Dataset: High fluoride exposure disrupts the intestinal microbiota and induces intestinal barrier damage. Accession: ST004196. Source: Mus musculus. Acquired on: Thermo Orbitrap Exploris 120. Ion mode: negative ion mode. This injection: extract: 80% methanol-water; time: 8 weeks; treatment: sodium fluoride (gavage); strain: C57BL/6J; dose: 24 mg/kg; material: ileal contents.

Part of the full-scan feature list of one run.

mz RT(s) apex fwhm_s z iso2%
91.0035 336 2.8e6 1 - -
834.5021 336 8.9e5 22 1 -
411.1471 336 8.1e5 2 1 34
418.2954 336 6.5e5 2 1 -
333.2043 336 5.7e5 2 1 -
620.4241 336 4.5e5 12 1 -
430.1210 336 4.0e5 2 - -
117.9284 336 3.1e6 3 - -
371.1521 336 1.1e6 2 1 -
390.1261 337 4.4e5 2 1 39
297.7327 337 4.2e5 12 - -
699.3797 337 1.1e6 3 1 11
419.1575 337 4.0e5 2 1 38
763.5759 337 1.4e6 17 1 7
255.8217 337 3.9e5 8 - -
341.2437 337 1.2e6 2 1 -
752.5451 337 6.4e5 21 - -
565.3370 337 4.8e5 3 - -
458.2901 337 4.3e5 2 1 -
291.1959 337 4.2e5 3 1 -
577.3738 338 4.4e5 3 1 -
762.5723 338 3.2e6 21 - -
101.9335 338 2.8e6 3 - -
359.2218 338 1.6e6 3 1 -
619.4205 338 1.0e6 11 - -
606.5095 338 6.7e5 42 - -
447.3107 339 4.4e5 3 1 -
561.3272 339 4.0e5 3 1 -
117.9284 339 2.9e6 2 - -
552.2026 339 2.3e6 2 1 11
116.9317 339 4.2e5 2 - -
100.9365 339 3.8e5 2 - -
91.0035 339 2.8e6 1 - -
520.2651 339 4.4e5 3 1 -
553.3372 340 5.0e5 3 1 -
173.9258 340 7.9e5 15 - -
712.1855 340 3.8e5 3 1 -
947.6098 340 3.8e5 2 1 -
530.3010 340 2.5e6 3 1 34
608.3169 340 7.7e5 3 1 -
581.3319 340 6.6e5 3 1 -
341.3051 340 5.2e5 18 - -
91.0035 341 2.6e6 2 - -
640.2548 341 1.5e6 3 1 11
480.3076 341 6.1e5 3 1 -
101.9335 341 3.1e6 2 - -
790.5589 341 3.3e6 2 1 13
117.9284 341 3.1e6 4 - -
395.1520 341 2.7e6 3 1 9
469.2949 341 2.4e6 2 1 4
153.8682 341 2.1e6 35 - -
623.3418 341 5.7e5 3 1 -
378.1494 341 5.0e5 2 1 -
488.2467 342 3.0e6 2 1 -
331.2038 342 1.3e6 2 1 29
414.1261 342 1.3e6 2 1 31
363.2143 342 7.8e5 2 1 -
591.4620 342 7.0e5 2 1 -
443.1569 342 6.6e5 3 1 36
424.1548 342 4.1e5 2 - -
557.4407 342 3.9e5 2 1 -
341.2323 342 3.7e5 2 1 -
588.1714 342 5.6e5 2 1 -
239.0668 342 4.0e5 3 - -
456.0687 342 5.8e5 2 1 89
442.2954 343 1.3e6 3 1 -
355.2592 343 5.7e5 2 1 -
566.3452 343 5.7e5 3 - -
471.3111 343 5.6e5 2 1 -
101.9335 343 3.0e6 2 - -
529.2998 343 4.6e5 3 - -
129.9361 344 5.3e5 10 - -
483.3108 344 9.3e5 3 1 -
529.2217 344 5.3e5 3 1 -
429.2962 344 2.4e6 3 1 -
593.4775 344 8.0e5 9 1 -
319.2272 344 2.9e6 3 1 -
363.2531 344 8.1e5 2 - -
190.9281 344 8.0e5 16 - -
381.3363 344 5.5e5 30 - -
163.8970 344 4.0e5 15 - -
316.7783 345 6.7e5 19 - -
437.2666 345 4.6e5 22 - -
290.8531 345 3.9e5 5 - -
339.2532 346 4.9e5 2 1 -
327.1960 346 4.4e5 2 1 -
501.3213 346 1.5e6 2 1 -
455.3156 346 2.1e6 3 1 6
407.2923 346 6.4e5 2 1 -
314.1392 346 4.1e5 2 - -
117.9284 346 3.2e6 3 - -
625.3430 346 9.8e5 3 1 -
355.2267 346 7.2e5 2 1 -
478.2926 347 2.5e6 3 1 6
341.2114 347 8.3e5 2 1 -
271.2272 347 5.5e5 3 - -
241.7930 347 4.4e5 5 - -
443.1727 347 3.9e5 3 - -
544.2362 347 1.4e6 2 1 7
277.7696 347 1.2e6 8 1 106
205.8392 347 9.2e5 3 - -
410.3267 347 6.7e5 2 1 -
753.5675 347 6.6e5 2 1 -
423.1102 347 5.5e5 3 - -
405.2638 347 4.0e5 3 - -
98.9390 348 2.3e6 11 - -
233.1542 348 1.7e6 3 1 -
462.0776 348 1.3e6 3 1 14
393.1365 348 1.1e6 2 1 -
132.8999 348 9.7e5 3 - -
207.8364 348 8.2e5 3 - -
477.3033 348 4.6e5 43 - -
343.2474 348 4.3e5 3 - -
695.4177 348 4.0e5 2 1 -
495.0987 348 3.9e5 2 1 -
447.1681 348 3.9e5 4 1 -
100.9289 348 3.8e5 4 - -
243.1960 348 3.7e5 2 - -
497.0929 348 2.9e6 2 1 15
380.1650 348 2.5e6 3 1 -
135.8945 348 2.1e6 3 1 30
395.1732 348 1.9e6 2 1 -
424.1041 348 1.3e6 3 1 15
445.1733 348 1.2e6 4 - -
697.4180 348 1.1e6 2 1 35
617.4759 348 9.2e5 2 1 -
818.5896 348 8.5e5 2 1 -
558.0097 348 5.3e5 2 1 74
281.7636 348 5.0e5 3 - -
949.6633 348 4.4e5 2 1 -
355.3208 348 4.3e5 45 - -
371.1524 348 3.8e5 2 - -
407.1886 348 3.7e5 5 - -
456.0885 348 3.6e5 2 - -
91.0035 348 2.5e6 6 - -
422.1074 348 2.2e6 3 - -
493.2002 348 9.1e5 2 1 -
438.1706 348 6.7e5 2 1 -
536.2075 348 3.9e5 3 1 -
566.3453 348 2.3e6 4 - -
438.2986 348 1.2e6 3 1 -
529.3007 348 6.5e5 2 1 -
469.2951 349 9.4e5 2 1 -
155.8653 349 1.4e6 21 - -
426.2674 349 1.1e6 2 1 -
381.2635 349 4.4e5 2 - -
313.2378 350 5.7e5 3 1 -
537.3262 350 5.4e5 3 - -
317.2116 350 4.5e5 2 - -
561.3274 350 4.8e5 2 1 -
524.3349 350 6.1e5 3 1 -
440.2798 350 9.2e5 3 1 -
625.3429 350 4.7e5 3 - -
536.0701 351 3.9e5 2 1 82
526.3507 351 1.3e6 4 1 -
457.2106 351 1.2e6 2 1 11
453.3004 352 1.9e6 2 1 -
345.2427 352 8.3e5 4 1 -
499.3061 352 8.1e5 2 1 -
447.1825 352 4.0e5 2 1 44
567.3524 352 1.4e6 3 1 -
129.9361 352 3.9e5 12 - -
112.9854 352 1.3e6 56 - -
328.2486 352 8.6e5 3 1 -
256.8458 352 5.3e5 29 - -
321.2430 352 5.1e5 4 - -
297.7326 353 5.6e5 11 - -
295.7357 353 5.0e5 11 1 -
290.8531 353 4.2e5 10 - -
284.2226 353 2.6e6 3 1 -
408.2741 353 7.9e5 2 1 -
366.2641 353 6.9e5 2 1 -
91.0035 353 2.3e6 3 - -
356.2352 353 5.7e5 2 1 28
173.9258 354 6.6e5 12 - -
573.4516 354 6.5e5 13 - -
313.2742 354 7.5e5 7 - -
343.2270 354 2.7e6 2 1 -
485.3264 354 1.8e6 3 1 6
116.9305 354 4.0e5 2 - -
651.3589 354 3.8e5 2 1 -
466.2923 355 1.8e6 3 1 -
505.3001 355 7.8e5 2 1 -
462.2982 355 6.9e5 3 - -
314.1392 355 9.8e5 3 1 -
98.9390 355 1.8e6 3 - -
477.1943 355 4.3e5 2 1 -
377.2689 356 3.1e6 2 1 4
521.4931 356 8.2e5 47 - -
284.8407 356 3.7e5 10 - -
554.3454 357 1.5e6 3 - -
100.9365 357 6.4e5 1 - -
116.9314 357 4.7e5 2 - -
366.2641 357 1.5e6 2 1 -
450.2677 358 8.1e5 3 - -
399.2532 358 6.4e5 2 1 -
407.2792 358 5.8e5 3 1 -
201.8017 359 2.1e6 28 - -
193.8152 359 1.0e6 25 - -
442.2951 359 4.3e5 3 1 -
469.2001 359 3.8e5 2 1 -
369.2750 359 1.9e6 3 1 -
160.8419 359 3.9e5 24 - -
98.9390 360 2.3e6 2 - -
146.9383 360 3.9e5 22 - -
555.3437 360 7.4e5 2 1 -
207.8364 360 7.0e5 6 - -
441.3002 360 7.0e5 2 - -
520.1388 361 2.8e6 5 1 32
490.2953 361 4.5e5 2 1 19
100.9290 361 4.0e5 11 - -
402.2676 361 7.8e5 2 1 -
205.8393 361 7.1e5 7 - -
194.9055 361 5.7e5 7 - -
432.2781 361 5.0e5 2 1 -
393.2768 361 5.0e5 3 1 35
98.9390 361 2.9e6 3 - -
116.9210 361 1.3e6 14 - -
313.2378 361 4.3e5 4 - -
518.1418 361 3.0e6 5 1 -
557.1508 361 1.4e6 3 1 15
395.1523 362 2.6e6 3 1 4
505.3008 362 1.1e6 2 1 -
462.2277 362 6.0e5 2 - -
443.1575 362 5.2e5 3 1 37
397.2042 362 6.1e5 6 - -
472.0425 362 4.3e5 2 - -
436.0656 362 4.0e5 2 - -
317.2115 363 6.8e5 2 1 -
192.9284 363 5.5e5 22 - -
234.8194 363 1.4e6 21 - -
593.3686 363 1.0e6 3 1 12
537.3267 363 8.3e5 3 1 -
236.8166 363 5.3e5 15 - -
235.8196 363 4.3e5 13 - -
117.9284 363 3.3e6 1 - -
457.3315 363 7.0e5 2 1 -
341.2113 364 4.3e5 2 1 -
342.2640 364 1.0e6 3 1 -
98.9390 364 2.5e6 4 - -
347.1704 364 1.4e6 2 1 -
323.1709 364 8.3e5 3 1 -
100.9373 364 7.9e5 6 - -
384.2744 364 4.3e5 2 1 -
250.1444 364 1.4e6 2 1 -
542.2205 364 6.2e5 2 1 -
295.2273 365 1.2e6 3 1 -
380.2797 365 1.2e6 2 1 -
117.9284 365 3.0e6 3 - -
580.2339 365 1.5e6 3 1 12
369.1730 365 1.0e6 5 - -
403.2845 366 6.5e5 4 1 -
548.2964 366 5.6e5 3 - -
485.2822 366 1.4e6 32 1 9
477.2811 366 1.5e6 28 - -
249.1491 366 5.0e5 3 1 -
416.2797 366 6.2e5 2 1 -
395.2907 367 1.2e6 2 1 -
100.9360 367 7.9e5 3 - -
391.2844 367 7.2e5 2 1 -
335.2352 367 3.8e5 2 - -
91.0035 368 1.5e6 3 - -
399.1835 368 8.5e5 2 1 -
116.9308 368 4.7e5 3 - -
568.3611 368 3.1e6 4 1 6
727.4109 368 4.5e5 3 1 -
284.8406 368 3.7e5 8 - -
668.2859 368 3.6e5 3 1 -
117.9284 368 2.9e6 3 - -
453.3005 369 2.0e6 2 1 6
499.3058 369 1.4e6 3 1 7
428.2830 369 4.1e5 2 1 -
336.2538 369 1.4e6 3 1 -
640.2913 369 5.0e5 4 1 -
244.8482 369 4.9e5 8 - -
98.9390 369 2.3e6 3 - -
583.4568 369 1.5e6 3 1 10
312.8354 369 1.0e6 7 1 -
409.2950 370 6.2e5 2 - -
371.2219 370 4.0e5 2 - -
169.8336 370 3.7e5 13 - -
363.2895 370 4.2e5 2 - -
269.2117 370 8.3e5 3 - -
375.1260 371 3.8e5 2 1 -
117.9284 371 3.3e6 2 - -
98.9390 371 2.6e6 4 - -
440.2103 371 4.0e5 2 1 -
422.1994 372 9.3e5 2 1 -
803.5929 372 7.8e5 2 1 16
385.2699 372 5.1e5 3 1 -
626.2390 372 1.0e6 4 1 39
100.9290 372 4.0e5 4 - -
538.2674 372 3.9e5 5 1 -
961.6247 372 1.8e6 3 1 21
439.2512 372 8.9e5 10 1 -
578.2395 372 3.6e5 4 1 -
576.2025 373 1.3e6 31 - -
620.2271 373 5.4e5 4 1 14
680.1589 373 4.2e5 4 1 21
548.2961 373 1.8e6 5 1 -
471.3473 373 6.4e5 3 1 -
295.2273 374 1.2e6 2 1 -
577.2051 375 5.0e5 25 1 -
100.9289 375 3.7e5 4 - -
98.9390 375 2.7e6 2 - -
100.9376 376 4.4e5 7 - -
350.2691 377 7.6e5 2 1 -
640.2913 377 2.3e6 6 - -
668.2861 377 1.3e6 6 1 15
636.3483 377 7.0e5 7 - -
153.8682 377 2.3e6 18 - -
155.8653 377 1.4e6 19 - -
651.3726 377 6.0e5 6 1 -
368.2797 377 4.6e5 3 1 -
98.9390 378 2.8e6 3 - -
558.3324 378 1.3e6 6 1 36
595.3842 378 5.9e5 4 - -
641.2937 378 8.4e5 7 - -
469.3313 378 6.3e5 3 1 -
271.2273 378 9.0e5 3 1 -
100.9288 379 4.4e5 4 - -
448.2850 379 4.5e5 2 - -
356.2796 379 4.4e5 2 1 -
397.1678 379 3.7e5 3 1 -
98.9390 379 3.0e6 3 - -
405.3001 380 1.7e6 2 1 -
100.9290 381 4.5e5 3 - -
424.2847 381 1.8e6 2 1 -
524.2103 381 5.0e5 2 1 -
430.3318 381 1.2e6 4 1 -
621.3999 381 6.6e5 3 1 -
530.2570 381 4.9e5 4 - -
100.9291 382 5.9e5 2 - -
420.1156 382 7.1e5 2 1 36
462.0580 382 4.3e5 2 1 83
301.2167 382 3.9e5 3 1 -
449.1470 382 6.2e5 3 1 42
443.3003 382 4.0e5 2 - -
687.5195 383 1.0e6 4 1 13
433.3314 383 3.9e5 3 1 -
356.1858 383 1.9e6 2 1 -
444.3111 383 1.1e6 2 1 -
479.3372 383 5.1e5 2 1 -
453.1941 384 2.1e6 3 1 8
471.3097 384 4.9e5 3 1 -
389.2454 385 1.0e6 3 1 -
565.2344 385 4.5e5 3 1 -
431.2584 386 4.9e5 2 1 -
112.9854 386 2.0e6 42 - -
102.9318 386 2.9e6 10 - -
464.3136 386 1.3e6 5 - -
396.1155 386 1.2e6 2 1 34
375.1471 386 9.4e5 2 1 -
382.2952 386 5.9e5 2 1 -
471.2777 386 5.1e5 9 1 -
297.2429 386 4.8e5 3 - -
425.1468 386 4.2e5 3 1 -
205.8393 386 3.7e5 3 - -
230.0526 386 3.6e5 5 - -
716.5951 386 1.8e6 10 1 32
438.0580 386 1.2e6 2 1 90
798.5542 386 1.1e6 25 1 -
638.3635 386 6.1e5 2 1 -
165.0190 386 6.0e5 3 - -
862.6598 386 5.8e5 23 1 31
465.2675 386 4.9e5 10 1 -
215.0324 386 3.9e5 4 - -
118.9325 386 3.9e5 13 - -
167.8364 386 3.7e5 11 - -
611.4073 387 2.6e6 7 1 36
439.2842 387 7.5e5 2 1 -
169.8336 387 4.3e5 17 - -
558.4650 387 3.9e5 3 - -
277.2167 387 3.7e5 2 - -
792.5823 387 5.5e5 8 1 -
334.2512 387 5.4e5 2 - -
626.5356 387 3.6e5 5 1 -
100.9290 388 8.0e5 8 - -
609.4722 388 6.7e5 2 1 -
351.2019 388 2.9e6 2 1 8
116.9319 388 4.6e5 3 - -
410.2724 388 4.5e5 2 1 -
305.1968 388 4.1e5 2 - -
353.1730 388 8.1e5 2 1 34
317.1966 388 6.2e5 2 1 -
451.2719 388 4.3e5 4 1 -
497.2763 389 5.0e5 4 - -
100.9367 390 1.1e6 11 - -
847.6655 390 6.8e5 3 1 16
100.9389 390 5.4e5 5 - -
371.1522 390 2.5e6 3 1 6
623.4153 390 1.5e6 3 1 9
467.2824 390 7.7e5 13 1 -
339.2144 390 8.5e5 3 - -
453.1940 391 1.5e6 2 1 -
116.9213 391 1.4e6 1 - -
369.3365 391 8.9e5 12 - -
473.3262 391 9.4e5 2 1 -
285.2429 391 4.4e5 3 1 -
574.2261 391 3.8e5 2 1 -
